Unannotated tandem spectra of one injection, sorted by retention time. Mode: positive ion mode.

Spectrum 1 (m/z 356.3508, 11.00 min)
strong (>30%): 356.3510
weak (<5%): 338.3412

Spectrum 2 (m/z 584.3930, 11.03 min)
strong (>30%): 411.2928 461.3297 499.3378 566.5737 567.3961
medium (5-30%): 379.2059 380.2118 393.2313 417.3535 435.4273 443.3042 479.3269 481.3451 482.4528 497.5284 498.6568 515.3898 516.3813 548.5754 549.4065 565.4456
weak (<5%): 135.1001 349.2523 361.1969 375.2266 433.3894 459.4123 460.4554 500.4322 523.3912 528.4016

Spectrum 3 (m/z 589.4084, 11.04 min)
strong (>30%): 176.9559
medium (5-30%): 144.9511 250.9982 545.3284 570.4723 571.4249
weak (<5%): 515.3932 533.3182

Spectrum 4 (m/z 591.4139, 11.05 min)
strong (>30%): 177.0540 178.0575
medium (5-30%): 145.0278 179.0595 591.4185
weak (<5%): 95.0850 109.1008 146.0311 350.2359

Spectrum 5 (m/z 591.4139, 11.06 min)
strong (>30%): 533.3207
medium (5-30%): 176.9793 572.5317 573.4453 591.4150
weak (<5%): 177.9760 574.4004

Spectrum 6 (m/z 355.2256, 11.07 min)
strong (>30%): 299.1812 336.2852 337.2506
medium (5-30%): 109.1228 123.1539 219.1031 233.1869 235.0967 255.1263 267.1475 271.0539 285.1956 287.0998 295.3678 309.2894 310.3800 313.2386 319.2058 327.3110 338.4052
weak (<5%): 175.1390 199.2209 203.1521 207.0491 209.1211 245.2062 257.2475 263.2021 265.2155 268.0797 281.2609 293.2881 311.3479 314.2604 323.2190 341.1834

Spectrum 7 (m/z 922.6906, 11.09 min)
strong (>30%): 878.8450 879.8251
medium (5-30%): 876.8272 877.8297 904.7222 905.7415

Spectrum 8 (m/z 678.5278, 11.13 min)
strong (>30%): 564.4291 565.4492 660.5092
medium (5-30%): 245.1147 246.1740 358.3097 359.2844 434.3618 546.4186 547.4645 610.4576 620.5174 642.5627 650.5991 659.5188 661.4661
weak (<5%): 433.3282 618.6232 632.5641

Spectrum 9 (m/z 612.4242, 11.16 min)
strong (>30%): 411.2524 499.2891 594.4690
medium (5-30%): 325.1691 343.1247 347.2271 349.3296 365.2105 367.2640 375.2209 393.1878 413.2778 424.4248 431.2370 435.2665 453.2545 455.3468 461.3233 481.3232 567.4098 576.4972 595.4534
weak (<5%): 135.0655 243.1663 245.1555 259.0623 277.0451 383.1788 417.3880 433.2894 437.3794 479.3712 549.4503 554.5028

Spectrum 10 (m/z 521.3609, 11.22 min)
strong (>30%): 453.2790
medium (5-30%): 329.1749 385.2378 397.2373 503.4296
weak (<5%): 341.2887 451.3398 453.9755 465.4496

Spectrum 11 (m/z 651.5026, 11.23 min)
strong (>30%): 538.4244 552.4196
medium (5-30%): 231.1252 344.2382 421.3662 534.5088 633.5139
weak (<5%): 520.4274 583.4020 623.4529

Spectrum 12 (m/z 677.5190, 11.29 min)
strong (>30%): 564.5029 565.4948 660.5751
medium (5-30%): 245.1688 246.1188 358.2975 359.2998 433.3409 434.3705 546.4693 547.4807 620.4871 650.6271 659.6000 661.5479
weak (<5%): 610.4213 642.5771 643.4756 646.7103

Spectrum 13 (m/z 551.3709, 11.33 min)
strong (>30%): 133.0856 293.1376 415.2476 427.2465 483.3087 551.3677
medium (5-30%): 95.0852 97.1006 107.0851 109.1009 111.1163 134.0890 135.1164 177.1115 221.0812 275.1270 277.1425 283.1748 329.1728 339.1948 341.1744 343.1893 347.1822 357.2033 359.1830 395.2561 397.2358 409.2361 447.2878 464.2896 465.2989 481.3340 495.3087 515.3470 533.3605 534.4459

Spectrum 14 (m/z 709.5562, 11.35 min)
strong (>30%): 95.0851 97.1001 107.0482 107.0860 109.1010 121.1005 123.1167 128.1427 132.1018 135.1162 150.0768 165.0909 184.0729 205.0831 215.1425 231.1711 233.0806 275.1279 277.1374 280.2676 289.1413 293.1371 307.1540 323.2252 334.3289 411.3568 421.3405 608.2347 673.5577 690.4342
medium (5-30%): 111.1164 111.9087 145.9261 281.1659 597.0526 701.6859

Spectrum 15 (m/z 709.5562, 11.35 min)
strong (>30%): 651.5007 690.7987 691.5681
medium (5-30%): 565.3500 589.4384 633.3198 641.3763 649.5953 650.8835 653.4615 663.7126 664.5920 665.5187 673.5592 677.5091 692.5272
weak (<5%): 569.1286 583.3100 585.3764 607.4090 625.3387 640.4129 674.5428 681.1672

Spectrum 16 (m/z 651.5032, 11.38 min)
strong (>30%): 538.4049 552.3482
medium (5-30%): 231.0900 344.2342 421.3185 520.4264 534.3931 633.4111
weak (<5%): 623.5400 651.5093

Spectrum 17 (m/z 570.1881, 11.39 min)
strong (>30%): 521.0985
medium (5-30%): 371.0852 372.1246 373.0850 551.4182 552.4614

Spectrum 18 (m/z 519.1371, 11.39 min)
strong (>30%): 149.0444 281.0502 299.0610
medium (5-30%): 147.0652 221.0836 223.0638 326.9648 341.0170 344.9760 415.0360 463.1422
weak (<5%): 95.0853 109.1003 167.0544 359.0267

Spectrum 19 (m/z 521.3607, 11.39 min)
strong (>30%): 453.2851 505.1794
medium (5-30%): 281.0498 283.0367 329.1800 385.2281 397.2297 503.4032 504.5489
weak (<5%): 227.2435 263.0773 282.0480 341.2133 465.2840

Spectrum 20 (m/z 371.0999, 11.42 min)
strong (>30%): 266.9981 285.0085 355.0688
medium (5-30%): 149.0444 281.0502 325.3280
weak (<5%): 268.9765 299.0607 315.1578 339.0370

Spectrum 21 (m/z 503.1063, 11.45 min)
strong (>30%): 147.0653 149.0444 281.0502 299.0609 326.9650 415.0356
medium (5-30%): 221.0838 341.0168 344.9755 359.0273
weak (<5%): 167.0550 239.0943

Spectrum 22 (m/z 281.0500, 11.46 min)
strong (>30%): 245.1637 263.1996
medium (5-30%): 179.2009 225.1184 246.2392 262.1333 264.2514
weak (<5%): 156.1890 170.1979 193.1814 210.2515 221.2325 239.2672 265.2573

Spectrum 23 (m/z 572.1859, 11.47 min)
strong (>30%): 92.9158 104.0345 115.9610 135.9127 143.8922 152.8717 248.9817 249.9544 317.7716 334.2398 343.9130 357.0646 359.0640 368.9885 414.9373 480.0457 503.1674 519.1208 525.5313 533.3423

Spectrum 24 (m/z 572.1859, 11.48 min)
strong (>30%): 523.1387
medium (5-30%): 373.0985 374.1659 375.0963 522.3092 553.5256 554.4777 555.3323
weak (<5%): 521.3612 563.4821

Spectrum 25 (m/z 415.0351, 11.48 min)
strong (>30%): 326.9649 344.9755 415.0354
medium (5-30%): 275.1270 396.3341 399.0038
weak (<5%): 359.1862 382.2854

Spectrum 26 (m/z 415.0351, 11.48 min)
strong (>30%): 326.9795 359.1331 396.3366 397.3163
medium (5-30%): 274.2628 275.1230 291.2610 328.0160 344.9857 347.2353 355.2731 379.3032 382.3516 398.2417 399.0413
weak (<5%): 289.2820 290.1667 293.2508 331.3333 346.0868 357.4190 369.3074 383.3712

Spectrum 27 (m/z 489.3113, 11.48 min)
strong (>30%): 433.2490 489.3116
medium (5-30%): 377.1867

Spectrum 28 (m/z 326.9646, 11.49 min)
strong (>30%): 271.0592 285.1357 309.2381
medium (5-30%): 161.1838 183.0636 203.2614 207.1545 216.9921 221.1080 223.0652 226.2780 229.1572 231.1674 239.1342 243.0970 251.1975 254.1853 255.1973 257.0519 267.2101 269.1873 270.2393 273.2927 279.0926 281.1902 291.3525 299.0545 308.3248 310.3322
weak (<5%): 201.0775 241.2611 245.1786 252.9315 283.2374 296.2725 312.1265

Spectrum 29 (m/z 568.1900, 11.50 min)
strong (>30%): 223.0629 237.0785 281.0501 355.0692
medium (5-30%): 120.0371 147.0649 149.0444 225.0438 248.9718 251.2036 266.9967 269.8763 297.0840 299.0608 326.9571 341.0147 398.4385 415.0325 519.1249
weak (<5%): 215.8067 220.9422 358.1190 422.7856 455.9060

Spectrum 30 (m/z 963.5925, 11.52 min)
strong (>30%): 513.3109 761.4594 892.5230 935.5922 945.6010
medium (5-30%): 283.1373 311.1193 424.2746 451.3835 469.4023 495.3273 614.4224 632.4221 779.5620 874.5695
weak (<5%): 778.9292 816.6177

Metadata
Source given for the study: soil microbial community
MS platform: LTQ Orbitrap Velos Pro
Material: arid grassland soil
Method: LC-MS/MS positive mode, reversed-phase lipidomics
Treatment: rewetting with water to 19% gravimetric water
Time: 90 min after wet-up
Dataset: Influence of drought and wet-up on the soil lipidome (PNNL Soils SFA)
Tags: soil lipidomics, drought, wet-up
